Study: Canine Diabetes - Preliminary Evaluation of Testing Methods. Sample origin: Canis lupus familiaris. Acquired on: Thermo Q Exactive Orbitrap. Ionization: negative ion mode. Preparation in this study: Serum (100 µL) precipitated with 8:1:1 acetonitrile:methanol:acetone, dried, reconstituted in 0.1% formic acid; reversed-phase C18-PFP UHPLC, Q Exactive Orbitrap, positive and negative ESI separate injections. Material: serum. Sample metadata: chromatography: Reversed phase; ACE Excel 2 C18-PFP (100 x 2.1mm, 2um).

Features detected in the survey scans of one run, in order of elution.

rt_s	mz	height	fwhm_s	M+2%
389	183.0410	4.0e4	64	-
389	226.0469	3.7e4	55	-
390	84.0087	4.1e5	92	-
390	118.0146	1.9e5	91	-
390	99.0197	1.4e5	102	-
390	96.0088	1.2e5	101	-
390	253.0830	2.7e5	4	-
390	190.0510	2.3e5	4	-
390	173.0456	2.1e5	3	-
390	275.0656	1.3e5	4	-
390	249.0073	4.7e4	3	-
390	167.0462	3.2e4	17	-
391	158.0822	4.9e4	3	-
392	127.0150	1.2e5	304	-
392	153.0306	9.4e4	71	-
393	198.0521	3.6e4	39	-
393	308.9154	3.4e4	36	-
393	246.9454	3.3e4	44	-
394	92.0250	2.2e5	25	-
394	205.0720	6.3e4	3	-
394	229.0328	4.9e4	3	-
394	283.0688	5.6e4	6	-
395	92.0067	1.6e5	21	-
395	303.0832	1.3e5	3	-
397	188.0929	6.1e4	4	-
398	169.0983	2.0e5	4	-
398	185.0455	1.5e5	3	-
398	308.0988	1.3e5	3	-
398	277.0386	1.1e5	4	-
398	203.0019	3.8e4	4	-
399	142.0873	1.6e5	4	-
399	97.0404	7.3e4	108	-
399	205.0720	6.0e4	4	-
400	219.0775	1.3e5	3	-
400	345.0397	3.4e4	5	-
401	98.0245	2.1e5	117	-
401	149.0279	1.2e5	4	-
401	281.0888	6.3e4	3	-
401	289.0865	5.6e4	6	-
402	188.0928	3.9e4	3	-
404	296.1000	4.4e4	4	-
405	225.0880	4.7e5	4	-
405	130.0873	2.1e5	3	-
405	293.0757	3.6e4	3	-
405	143.0714	1.8e5	3	-
405	212.0542	5.9e4	3	-
405	187.0614	4.6e4	7	-
405	216.0878	3.7e4	5	-
406	231.0774	5.1e4	3	-
407	265.0828	2.2e5	3	-
407	323.1346	6.5e4	3	-
407	246.9916	6.2e4	5	-
408	167.0350	3.2e4	7	-
409	235.0724	2.4e5	3	-
409	113.0355	2.1e5	93	-
409	123.0201	1.2e5	102	-
409	286.9842	3.2e4	3	-
410	199.0070	5.4e4	6	-
410	182.0570	4.9e4	75	-
410	245.1141	2.8e5	3	-
410	157.0506	2.2e5	3	-
410	290.0342	1.5e5	5	-
410	227.1038	9.3e4	3	-
410	170.8333	4.5e4	54	-
411	159.0663	9.1e4	7	-
411	178.9772	7.9e4	82	-
411	243.0985	4.8e4	7	-
411	217.0295	4.5e4	35	-
412	288.0183	3.8e5	5	-
412	259.0134	2.2e5	6	-
412	125.0357	2.0e5	103	-
412	187.0142	1.5e5	6	-
412	137.0357	1.5e5	97	-
412	230.9967	1.3e5	3	-
412	238.9689	1.3e5	4	-
412	186.0771	9.1e4	6	-
412	182.0458	8.5e4	4	-
412	241.0329	8.4e4	7	-
412	115.0764	7.2e4	6	-
412	287.0385	6.8e4	6	-
412	327.0010	6.4e4	5	-
412	113.0606	5.7e4	6	-
412	200.0927	5.6e4	7	-
412	281.1010	5.0e4	3	-
412	85.0653	4.9e4	7	-
412	150.0309	4.6e4	72	-
412	307.0125	4.2e4	5	-
412	310.0003	4.2e4	5	-
412	238.1197	4.0e4	7	-
412	199.1087	3.8e4	7	-
412	274.9860	3.7e4	6	-
412	124.0278	3.7e4	109	-
412	147.0665	3.6e4	7	-
412	303.0034	3.2e4	6	-
412	170.0824	3.2e4	6	-
413	249.0628	4.1e5	2	-
413	233.0122	3.9e5	4	-
413	141.0306	2.6e5	90	-
413	219.0774	1.5e5	3	-
413	108.0202	1.0e5	105	-
413	265.0304	9.6e4	7	-
413	219.0876	7.9e4	7	-
413	243.0483	5.9e4	7	-
413	189.0112	5.1e4	6	-
413	159.0410	4.1e4	74	-
413	176.9862	4.1e4	7	-
413	210.0522	3.9e4	48	-
413	224.1040	3.7e4	7	-
413	112.0404	3.6e4	102	-
414	359.0556	1.2e5	4	-
414	156.0415	4.5e4	79	-
414	92.0067	1.6e5	28	-
414	180.0415	7.2e4	88	-
414	155.0463	6.9e4	99	-
414	270.9894	6.9e4	5	-
414	143.0462	6.8e4	92	-
414	201.9943	5.3e4	4	-
414	217.0720	3.2e4	5	-
415	127.0402	1.5e5	4	-
415	193.0540	7.2e4	3	-
415	278.0702	5.1e4	5	-
415	100.0401	3.7e4	76	-
417	176.0387	1.4e5	4	-
417	88.9656	5.7e4	18	-
418	155.9915	6.8e4	89	-
418	135.0202	3.9e4	78	-
418	222.9740	3.5e4	3	-
418	112.0151	3.2e4	91	-
419	229.1193	2.3e5	3	-
419	174.0561	1.6e5	3	-
419	309.1089	1.0e5	2	-
419	242.0419	5.1e4	65	-
419	303.0720	6.5e4	3	-
419	136.9324	4.2e4	88	-
420	158.0823	2.7e5	3	-
420	279.0985	2.4e5	3	-
420	92.0250	1.9e5	44	-
420	84.0280	3.7e4	76	-
421	188.9863	5.0e5	8	5
421	95.0247	7.7e4	90	-
422	310.1157	1.3e5	2	-
423	167.0325	9.2e4	3	-
423	213.0381	6.2e4	2	-
423	235.0201	4.2e4	2	-
423	82.0294	3.5e4	74	-
425	276.0488	3.6e5	3	-
425	230.0429	7.5e4	5	-
425	74.0240	5.8e4	4	-
425	302.1358	3.5e4	3	-
426	226.0698	2.4e5	3	-
426	194.0570	4.6e4	80	-
427	227.1037	2.0e5	4	-
427	119.0252	4.2e4	109	-
427	141.0556	3.2e4	6	-
428	111.0200	1.8e5	105	-
428	107.0250	1.6e5	86	-
428	127.0514	9.1e4	93	-
428	130.0873	6.9e4	4	-
428	232.9764	4.8e4	6	-
428	303.0721	3.3e4	4	-
429	176.0750	3.4e5	3	-
429	245.1141	2.2e5	3	-
429	110.0359	7.4e4	121	-
429	244.0631	6.1e4	3	-
430	259.1299	2.8e5	3	-
430	88.9655	3.5e4	22	-
430	156.8954	3.4e4	71	-
430	253.1194	4.0e5	3	-
430	204.9811	3.5e5	4	-
430	203.0020	2.9e5	4	-
430	122.0361	1.6e5	102	-
430	165.0302	1.1e5	3	-
430	121.0408	6.0e4	59	-
431	279.1019	3.5e5	3	-
431	302.0679	1.2e5	3	-
431	124.0517	7.3e4	103	-
431	231.0872	3.4e4	3	-
432	233.0122	1.5e5	5	-
432	199.0613	1.4e5	4	-
432	201.0770	4.5e4	11	-
433	245.1142	3.0e5	3	-
433	227.1036	8.2e4	3	-
433	267.0963	4.8e4	7	-
434	157.0507	2.5e5	3	-
434	219.0874	2.3e5	3	-
434	274.9763	2.3e5	4	-
434	346.9755	2.0e5	4	-
434	137.0601	1.7e5	4	-
434	328.9949	1.7e5	4	-
434	352.9926	1.5e5	4	-
434	141.0558	1.2e5	3	-
434	276.9729	8.2e4	4	-
434	79.9565	7.7e4	3	-
434	153.0194	5.7e4	3	-
434	301.9953	5.3e4	5	-
434	189.0774	4.1e4	4	-
435	261.0074	2.1e5	3	-
435	313.0567	1.9e5	3	-
435	258.9148	4.8e4	70	-
435	215.0018	4.2e4	5	-
